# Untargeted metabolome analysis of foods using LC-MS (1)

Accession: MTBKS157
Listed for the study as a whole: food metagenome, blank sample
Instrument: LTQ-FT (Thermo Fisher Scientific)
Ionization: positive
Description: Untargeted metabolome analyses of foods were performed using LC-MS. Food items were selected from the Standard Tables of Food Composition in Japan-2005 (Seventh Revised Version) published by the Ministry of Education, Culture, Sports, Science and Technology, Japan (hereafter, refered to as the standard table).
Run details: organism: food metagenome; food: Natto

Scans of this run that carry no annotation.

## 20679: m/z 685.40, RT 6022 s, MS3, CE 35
- HIGH (>50%): 554.4595
- MID (10-50%): 441.3508 667.4727 536.4428 423.0378 455.2412 526.5781 508.2605 394.9172 342.0325 395.5320 439.3935 568.5473
- LOW (<10%): 328.1207 525.9135 360.2769 459.2006 227.2088 228.9972 326.3474 552.4584 509.2239

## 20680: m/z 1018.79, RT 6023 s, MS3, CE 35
- HIGH (>50%): 1000.5996 774.4928 887.5703 667.5205 659.4908 905.4392 790.4757
- MID (10-50%): 788.3752 869.3689 676.7675 859.3816 806.4082 465.2192 860.0160 973.7405 385.4410 808.7097 560.0015 832.4403 556.7330 804.9923 1001.3977 775.1558 578.4673 447.3787 972.4087 648.1658 677.7369 668.8123 333.6909 695.3903 441.5515 595.4954 658.2990 858.3386 532.0529

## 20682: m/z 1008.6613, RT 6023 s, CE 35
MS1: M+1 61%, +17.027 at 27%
- HIGH (>50%): 685.4437 990.5342 671.5284
- MID (10-50%): 895.5999 877.6400 849.5232 667.4295 568.2304 764.4266 780.6560
- LOW (<10%): 554.3639 649.1646 653.4717 441.3563 631.2841 980.6357 455.0591 859.4193 550.3707 540.3530 782.2124 536.2084 963.4858 522.3798 582.3669 427.1521 681.2470 876.9661 746.4194 893.4742 962.5415 780.0236 572.4591 972.4540 437.2302

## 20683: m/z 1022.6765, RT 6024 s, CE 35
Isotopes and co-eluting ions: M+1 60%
- HIGH (>50%): 1006.5564 700.4565 701.4362
- MID (10-50%): 699.3921 911.4418 893.4661 1005.6077 682.4688 455.2315 683.3759 569.3569 568.2719 865.4420 570.3392 892.5453 795.3940 780.4575 456.1886 681.3677 864.5702 551.2836 796.5479
- LOW (<10%): 665.4175 996.6964 779.5195 979.1171 552.3646 910.4940 550.1881 778.4232 908.6880 988.5070 664.4026 457.2156 663.6356 909.6415

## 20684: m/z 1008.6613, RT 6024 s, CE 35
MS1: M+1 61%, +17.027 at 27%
- HIGH (>50%): 685.4614 991.6848 686.5325 671.4827 990.6990 878.5334
- MID (10-50%): 672.5189 896.6357 667.5531 877.4011 781.4723 441.3450 849.6173 895.4789 850.6198 765.4492 668.4144 568.3942 780.4976 540.4923 649.3209 522.3613 569.3208
- LOW (<10%): 550.7299 650.1997 653.3793 427.3788 859.6124 764.4368 437.2747 582.4023 783.3695 763.3372 395.0198 973.6149 860.5117

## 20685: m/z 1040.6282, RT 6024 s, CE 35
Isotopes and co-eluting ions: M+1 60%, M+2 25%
- HIGH (>50%): 703.4044
- MID (10-50%): 1022.5317 927.4611 685.4387 681.4064 881.4032 600.2994
- LOW (<10%): 909.6316 1021.8994 572.5177 582.4789 699.3440 459.3721 812.5212 487.1573 554.4021 796.3842 1004.6106 1012.6593 891.5656 468.9542 908.8977 663.3151 441.2269 863.2139 564.2716

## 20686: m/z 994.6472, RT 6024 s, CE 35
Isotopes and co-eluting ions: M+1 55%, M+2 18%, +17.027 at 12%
- HIGH (>50%): 671.4308 976.6008
- MID (10-50%): 657.4586 863.4420 835.4818 895.5475 643.4381 667.3799 653.4071 441.2032 568.2456 554.3038
- LOW (<10%): 550.2719 766.5228 958.6272 536.2953 877.5123 881.7212 540.2076 649.4783 455.1547 342.0934 782.4507 639.4744 764.3105 526.4113 966.6223 556.3873 508.1920 879.4967 635.3517 750.5341 768.4772 427.4210 631.5658

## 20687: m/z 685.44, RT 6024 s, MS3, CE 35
- HIGH (>50%): 667.5380 554.3748 441.3574
- MID (10-50%): 455.4438 536.1747 508.0552 342.0778 281.2280 459.1788 649.8515 622.4061 639.4112 423.3542 395.0207 229.0991 572.0954 550.3082 369.4960 526.3457
- LOW (<10%): 568.2802 262.6492 396.2053 328.2843 296.1625 648.9726 409.3469 413.4302 314.2541 439.1052 347.8683 341.2773

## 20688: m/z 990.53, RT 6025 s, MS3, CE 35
- HIGH (>50%): 667.4601 859.4916 877.8052
- MID (10-50%): 972.5242 877.1304 746.4446 831.5425 532.4003 762.2242 653.7300 903.4774 419.4530 649.4885 891.4008 437.4040 653.1075 441.1139 501.4445 719.2197 863.5992 517.2703 535.2600
- LOW (<10%): 568.5210 761.5099 455.2855 873.3997 944.7407 875.5842 618.6052 648.5498 905.9432 645.6370 550.0311 677.6525 832.6479 607.5853

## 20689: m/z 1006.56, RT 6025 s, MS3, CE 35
- HIGH (>50%): 988.6036 762.5634 893.5515 846.5986 892.6351
- MID (10-50%): 779.5942 682.5924 761.4380 874.6407 533.3783 539.3029 683.4844 551.5557 847.4962 647.4280 777.3475 645.5601 650.5281 875.6492 661.7233 857.5464 809.2656 455.6028 919.2391 646.7290 863.6387 569.5565 681.2518 879.4746 907.7844 681.8898 454.5473 778.5164
- LOW (<10%): 942.6432 654.2952 550.3274

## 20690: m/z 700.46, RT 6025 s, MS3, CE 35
- HIGH (>50%): 455.3069 456.2673 569.2119
- MID (10-50%): 541.2422 568.4807 438.2181 342.0765 428.3719 551.2595 523.1903 474.3699 524.5259 436.9944 409.3953 506.9207 540.1288 410.3132 454.2468
- LOW (<10%): 228.9886 550.2668 227.2574 201.1227 427.1826 473.4023 681.8232 522.3852 269.2328 325.2939 636.7960 682.4764 340.4291 295.9612

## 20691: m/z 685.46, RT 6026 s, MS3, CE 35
- HIGH (>50%): 441.2980 554.3956 667.4490
- MID (10-50%): 455.2768 649.3558 422.8459 526.2684 395.2175 568.5134 536.3149 229.2745 359.8175 572.4980 459.4784 509.4542 328.1212 227.1387 586.4362 552.6910 323.8387 283.2121
- LOW (<10%): 481.3604 314.3506 326.2927

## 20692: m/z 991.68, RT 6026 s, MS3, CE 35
- HIGH (>50%): 860.3909 668.5494 973.6184 878.6238 667.5039 631.9695 877.8741
- MID (10-50%): 653.5138 875.8862 632.6353 654.6147 746.7549 832.5334 781.4049 554.2604 850.5000 831.7502 833.1892 874.8168 520.4613 963.3811 662.6338 906.3862 434.5721 747.4822 680.0720 805.4788 779.8273 380.9760 568.4199 325.2274 409.1068 650.5735 928.4019 887.4114 424.1697

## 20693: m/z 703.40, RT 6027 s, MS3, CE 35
- HIGH (>50%): 459.2941 572.3093 441.2208
- MID (10-50%): 554.2348 525.9756 685.4207 344.1042 413.2132 326.1340 657.6688 360.0766 244.8918 544.2987 414.1342
- LOW (<10%): 473.2546 527.5731 342.3100 496.3546 265.4760 423.2233 280.8447 667.1792 539.8124 477.1785 395.2555 524.5264 686.3922 412.3101 609.4754 590.1641 370.3491 358.4515

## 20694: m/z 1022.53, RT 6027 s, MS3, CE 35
- HIGH (>50%): 685.4518 663.3816 778.3922 994.7126 909.6346
- MID (10-50%): 794.4736 554.3405 760.4002 1004.5634 863.6355 891.4275 423.1686 770.3435 536.1049 959.1199 309.0007 681.1675 812.3344 572.3958 564.3169 923.1643 976.3105 546.4703 450.9041 586.5612 1003.5026 881.3790 789.7244
- LOW (<10%): 307.9603 662.4176 550.1819 885.1506 713.9292 977.1244 707.2899 395.3236

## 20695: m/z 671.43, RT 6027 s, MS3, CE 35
- HIGH (>50%): 441.2458 554.4424
- MID (10-50%): 653.5063 423.1942 395.1820 328.2022 445.1081 508.3568 536.1624 413.2839 455.1893 526.3623 227.1027
- LOW (<10%): 540.3184 346.0965 199.0409 635.2718 477.3030 558.3445 281.2158 342.2402 229.0196 326.0831 439.6635 300.2144 494.3157 231.3047 427.1631 340.3986 396.2352 445.7310

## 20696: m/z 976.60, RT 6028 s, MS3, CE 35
- HIGH (>50%): 653.4327 958.5129
- MID (10-50%): 617.2407 817.2242 639.4792 748.4236 845.6382 427.2995 948.5707 554.1744 532.2708 607.4786 790.3766 863.7286 877.4070 550.2009 436.9044 684.2787 747.4498 625.3469 904.1104 746.4473 667.5945 635.0921
- LOW (<10%): 802.5045 665.5265 433.7108 631.2355 558.1455 859.5107 568.0470 391.1047 774.6182 833.7700 526.3830 477.1561

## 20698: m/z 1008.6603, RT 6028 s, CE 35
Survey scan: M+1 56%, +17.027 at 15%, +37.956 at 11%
- HIGH (>50%): 685.4485 990.5388 671.5007
- MID (10-50%): 877.4780 895.4377 667.4075 849.3883 568.3005 780.4625 441.2888 649.3210 455.2278 554.3088 653.4316
- LOW (<10%): 681.4749 980.6284 540.3500 764.2974 550.2548 582.4629 859.5181 522.1824 891.5126 893.5452 782.4790 794.6394 342.2163 972.5042 437.1717 427.2059 631.4294 536.2227 778.4486 909.3394 572.3934 469.2276

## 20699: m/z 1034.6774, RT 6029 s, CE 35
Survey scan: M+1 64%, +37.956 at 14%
- HIGH (>50%): 685.4224 1016.5720
- MID (10-50%): 903.4857 921.4641 875.4312 594.2863
- LOW (<10%): 667.4851 441.2527 554.3109 790.3746 806.4176 481.2520 693.6290 463.1414 675.4927 576.2494 885.4662 536.1884 919.6471 1006.8230 657.4133

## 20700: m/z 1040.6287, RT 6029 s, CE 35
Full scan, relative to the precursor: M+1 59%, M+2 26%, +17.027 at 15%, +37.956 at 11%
- HIGH (>50%): 703.4445 1022.7238
- MID (10-50%): 927.4413 685.5540 812.3634 699.3713 1022.0615 582.4796 909.5516 572.4524 681.3629 689.4115
- LOW (<10%): 881.4324 600.0923 554.2698 891.6267 469.1609 796.2781 441.3017 486.9916 459.3017 863.4813 1012.5715 663.3494 657.2706 695.2832 778.3920 923.4305 697.6022

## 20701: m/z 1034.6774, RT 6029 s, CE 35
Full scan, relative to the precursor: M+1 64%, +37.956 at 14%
- HIGH (>50%): 685.4568
- MID (10-50%): 1016.5587 1017.6935 686.4216 903.5017 594.3062 875.4492 921.5682 554.4057 667.4154 441.3070
- LOW (<10%): 693.3759 904.5156 806.5046 876.5105 922.5958 675.2850 807.4720 576.2515 595.4128 790.6526 1006.7985 920.9214 481.2455 885.4531 694.3987 791.4442 886.4628 463.1525 668.5569 998.6008 368.1316

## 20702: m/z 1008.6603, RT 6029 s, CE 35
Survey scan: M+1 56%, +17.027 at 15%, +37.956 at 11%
- HIGH (>50%): 685.3962 991.6448 671.4501 686.5354 990.5580
- MID (10-50%): 672.4799 568.3689 878.4658 896.5087 895.3091 877.5480 850.5231 569.4084 441.2837 667.4153 781.5286 668.4349 550.1758 849.3599 455.1796 973.5625 582.4088 540.2477 653.3660 764.5782 554.3334 649.3992 780.5985
- LOW (<10%): 682.3978 860.5131 681.4827 859.5317 891.6423 779.4331 442.3498 980.6292

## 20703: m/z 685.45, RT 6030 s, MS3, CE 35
- HIGH (>50%): 441.3054 667.4429
- MID (10-50%): 554.4609 455.2843 395.1491 423.0485 536.4031 508.2554 342.4152 526.3715 568.6119 459.2114
- LOW (<10%): 227.0909 437.2070 328.2468 326.1345 550.1021 622.6317 649.4938 409.2611 509.6367 552.3849 495.4226 439.0298

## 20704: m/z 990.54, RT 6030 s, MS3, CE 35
- HIGH (>50%): 653.5620 859.6135 972.6971 667.3073
- MID (10-50%): 645.4321 877.4174 905.6927 760.5131 831.5914 873.4501 780.7988 858.9675 762.7981 395.3926 532.4475 962.7595 631.6776 764.3620 903.6188 433.2148 891.8826 761.6386 568.2747 606.6770 663.0736 550.5348 546.3386 746.6254 437.2104 630.8867 785.9971 554.3740 491.2121 649.3647 493.9129 817.4951

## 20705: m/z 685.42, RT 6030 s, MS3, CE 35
- HIGH (>50%): 441.3805 554.3494
- MID (10-50%): 667.5085 459.3361 423.1753 536.3283 455.2148 342.1184 508.2014 526.3116 328.0517
- LOW (<10%): 639.3409 226.9543 395.3050 572.4311 360.1927 649.5167 568.1328 296.3087 509.2680 324.3408 228.8767 213.1539 396.2918

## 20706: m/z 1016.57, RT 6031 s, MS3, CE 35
- HIGH (>50%): 667.5648 885.4486
- MID (10-50%): 998.7922 788.1974 903.4845 675.4674 857.3499 423.3350 657.1360 806.6021 558.1576 530.4672 693.6756 646.0236 621.6298 437.4474
- LOW (<10%): 536.2058 554.3788 328.2340 952.6195 875.6658 988.6444 417.3081 657.7976 692.9070 594.1495 441.3168 727.8645 576.7301 717.2535 772.3345 676.1389 519.4731 673.6188 463.2112 369.4194

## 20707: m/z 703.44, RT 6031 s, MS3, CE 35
- HIGH (>50%): 459.3296
- MID (10-50%): 572.3110 685.3680 441.2611 554.2953 473.2849 413.3852 639.0490 657.5029
- LOW (<10%): 423.5814 526.0713 544.1841 297.3688 395.2479 507.7319 675.6541 479.8478 244.8536 586.3603 590.5782 622.5295 263.1353 296.0579 524.4700 541.5933 358.5990 499.8181 667.2543 227.1161 343.0995 313.3907

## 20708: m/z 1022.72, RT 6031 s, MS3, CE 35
- HIGH (>50%): 685.4362 891.4595 1004.5950
- MID (10-50%): 909.3700 564.4263 845.4128 540.2194 596.5660 794.4734 905.6270 863.4333 680.2804 671.6606 639.3490 536.4423 778.4792 793.7765 944.6133 796.2394 554.4282 978.4973 699.7127 732.6772 346.0685 864.4449 994.3549 660.8607 907.1149 469.1937
- LOW (<10%): 663.1221 890.1510 704.7202 976.6047 433.1968 859.2213 812.2240

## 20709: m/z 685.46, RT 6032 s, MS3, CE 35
- HIGH (>50%): 441.2180 536.2899 667.7079
- MID (10-50%): 554.2232 342.0758 455.2114 459.4654 508.3258 423.0263 604.2825 395.2806 229.1101 437.0223 594.3540 360.4607 413.4589 550.2839 509.4277 326.1263 526.3884 227.1224
- LOW (<10%): 396.4947 523.3618 554.9237 639.2953 328.4374 427.1039 213.0768

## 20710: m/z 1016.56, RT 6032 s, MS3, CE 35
- HIGH (>50%): 885.2797 667.5828 903.8578
- MID (10-50%): 998.4923 903.1941 657.3599 772.4705 806.6006 534.7061 558.2294 970.2344 988.5620 437.2158 857.4019 972.8086 882.5508 548.2358 644.4491 929.6416 417.1015 786.8905 744.0864
- LOW (<10%): 692.0695 971.5060 924.9884 554.6853 875.5475 788.6586 675.4030 917.6256 576.2855 395.5487 886.0140

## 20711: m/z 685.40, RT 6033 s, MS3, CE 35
- HIGH (>50%): 441.2761 554.4292
- MID (10-50%): 667.3372 455.2462 536.3195 423.2417 459.3140 649.3216 228.8895 639.3008 360.0558 226.9476 508.1203
- LOW (<10%): 437.0954 342.2744 526.3351 509.1023 572.4505 621.5985 622.4848 395.1892 328.2017 281.2891 324.0667 550.5556 568.2122 469.2234 378.5006 312.8260 282.4326 580.3768 411.2505 439.4557 314.4172 296.9974 523.0198

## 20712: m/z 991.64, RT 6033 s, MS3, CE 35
- HIGH (>50%): 668.4283 763.4823 973.7601 846.4989 860.3076 962.4644 905.0658 667.2697
- MID (10-50%): 878.6735 850.5723 744.5112 328.2850 972.9738 761.6144 777.1917 654.5214 663.1606 963.5811 555.0490 583.2305 632.3829 437.3586 760.0960 649.2238 891.3827 859.5619 874.5499 877.6346 903.8927 715.4988 804.9857 873.7292 682.1130 778.6865 569.3356 746.3481

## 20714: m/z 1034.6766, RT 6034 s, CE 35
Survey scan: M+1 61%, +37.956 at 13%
- HIGH (>50%): 685.4369 1016.6406
- MID (10-50%): 903.5846 921.4948 594.4685 875.4446 693.4138 806.4615
- LOW (<10%): 441.2668 554.3044 667.4207 790.4186 1006.7537 536.3135 481.3823 675.3262 576.2723 885.4603 989.6062 463.2184 919.5634 998.7527

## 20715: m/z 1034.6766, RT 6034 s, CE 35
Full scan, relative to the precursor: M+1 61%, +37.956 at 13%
- HIGH (>50%): 685.4303 686.3802 1017.7382
- MID (10-50%): 904.5544 1016.8770 922.5258 594.4140 876.5537 921.3292 595.4305 903.4088 441.3060 807.5254
- LOW (<10%): 668.4506 555.2919 999.4823 791.6284 694.4045 442.2379 693.5627 576.2579 667.4833 554.1147 481.3582 395.2336 1007.5632 806.6294 658.3636 809.3359 936.2820 990.5079 369.0258 676.5460 536.3424 790.5090 805.5723

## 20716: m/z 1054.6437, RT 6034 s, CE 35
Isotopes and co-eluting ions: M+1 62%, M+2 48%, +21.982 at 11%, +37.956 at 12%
- HIGH (>50%): 703.4509
- MID (10-50%): 1036.7234 923.5092 1035.9108 826.3971 905.4572 895.5530
- LOW (<10%): 695.1720 1018.5186 572.2537 441.3101 614.2212 685.3750 792.4175 596.2826 578.3076 554.4542 659.3558 483.3053 378.1836 508.2363 810.4398 717.4310 586.3862 519.2159 702.1422 896.4235 941.5924 1026.5873 677.3291

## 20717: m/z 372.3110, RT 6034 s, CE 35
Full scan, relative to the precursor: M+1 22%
- HIGH (>50%): 354.2663
- MID (10-50%): 119.9342
- LOW (<10%): 326.3104 336.4111

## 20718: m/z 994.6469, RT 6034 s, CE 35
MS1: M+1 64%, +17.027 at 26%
- HIGH (>50%): 671.4559 976.6630
- MID (10-50%): 653.4238 863.4443 895.5514 657.5008 554.3553
- LOW (<10%): 835.5673 667.3877 441.2603 766.6709 881.5026 643.4167 685.5895 568.2355 764.5422 966.5901 540.4220 877.3964 976.0437 455.1148 635.5390 536.2222 423.0774 508.2470 958.5994 649.3936 845.5674

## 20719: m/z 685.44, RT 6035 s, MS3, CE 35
- HIGH (>50%): 441.2199
- MID (10-50%): 554.3739 667.4905 455.2127 536.3481 508.2872 423.0558 459.3286 395.1158 328.1524 342.0449 360.3317 509.2453 227.0656 526.2916
- LOW (<10%): 281.2329 639.5433 228.9673 550.0548 340.2142 469.7934 568.1057 649.1631 409.0504

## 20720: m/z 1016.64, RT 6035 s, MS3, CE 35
- HIGH (>50%): 885.4821 788.6064 667.4660 558.2266 772.4453 903.5402
- MID (10-50%): 657.5842 998.8406 693.2960 576.4457 875.7650 900.2288 445.2310 326.3497 857.3522 696.5552 665.6251 417.2051 530.6815 508.5698 674.4792 974.7881 840.6941
- LOW (<10%): 858.7992 785.1342 741.1752 883.7563 437.4979 918.0643 857.9968 953.7006 463.0758 744.6238 645.3469 842.7297 726.1841

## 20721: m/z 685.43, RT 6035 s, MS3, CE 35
- HIGH (>50%): 441.2596
- MID (10-50%): 423.1010 667.3615 554.5052 395.2452 536.2645 360.0814 508.3662 526.3792 455.3922 327.9865
- LOW (<10%): 227.1568 281.3023 314.4596 342.5249 649.6575 212.9431 480.4686 459.5369 450.9824 509.1014 624.4003 572.1849 568.6384 552.9695
